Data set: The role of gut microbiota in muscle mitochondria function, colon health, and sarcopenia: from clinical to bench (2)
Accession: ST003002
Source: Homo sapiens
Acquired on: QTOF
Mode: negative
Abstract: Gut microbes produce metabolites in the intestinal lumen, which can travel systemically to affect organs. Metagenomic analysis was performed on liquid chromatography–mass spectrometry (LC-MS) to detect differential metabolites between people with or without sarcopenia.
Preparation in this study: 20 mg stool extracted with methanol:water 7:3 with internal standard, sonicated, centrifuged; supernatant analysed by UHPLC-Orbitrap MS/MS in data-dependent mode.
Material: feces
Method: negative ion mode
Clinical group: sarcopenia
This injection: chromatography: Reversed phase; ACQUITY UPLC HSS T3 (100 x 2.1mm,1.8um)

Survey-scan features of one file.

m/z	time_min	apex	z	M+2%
387.200	5.51	9.3e2	-	-
100.991	5.51	4.8e2	-	-
413.200	5.51	4.6e2	-	-
537.114	5.51	4.2e2	-	-
524.123	5.51	4.2e2	-	-
557.095	5.51	4.1e2	-	-
215.129	5.51	2.7e2	-	-
535.116	5.52	9.5e2	-	-
877.302	5.52	8.1e2	-	-
495.106	5.52	6.2e2	-	-
166.866	5.52	4.8e2	-	-
279.069	5.52	4.6e2	-	-
553.139	5.52	3.8e2	-	-
168.914	5.53	3.2e2	-	-
261.814	5.53	2.5e2	-	-
405.263	5.55	5.6e2	-	-
119.037	5.56	2.8e2	-	-
351.217	5.57	3.0e2	-	-
127.113	5.57	8.8e2	-	-
127.871	5.57	3.2e2	-	-
389.172	5.58	3.8e2	-	-
437.001	5.59	5.6e2	-	-
312.137	5.59	5.4e2	-	-
438.999	5.59	3.6e2	-	-
343.212	5.61	1.1e3	-	-
195.933	5.62	8.7e2	-	-
499.916	5.62	2.5e2	-	-
248.129	5.62	1.0e3	-	-
184.878	5.62	3.2e2	-	-
495.331	5.62	2.8e2	-	-
243.161	5.63	3.8e2	-	-
172.994	5.64	9.7e2	-	-
407.138	5.64	4.5e2	-	-
981.016	5.64	3.5e2	-	-
254.949	5.64	2.9e2	-	-
345.227	5.65	8.7e2	-	-
197.930	5.65	2.6e2	-	-
413.199	5.66	9.7e2	-	-
403.269	5.66	8.6e2	-	-
241.144	5.66	4.2e2	-	-
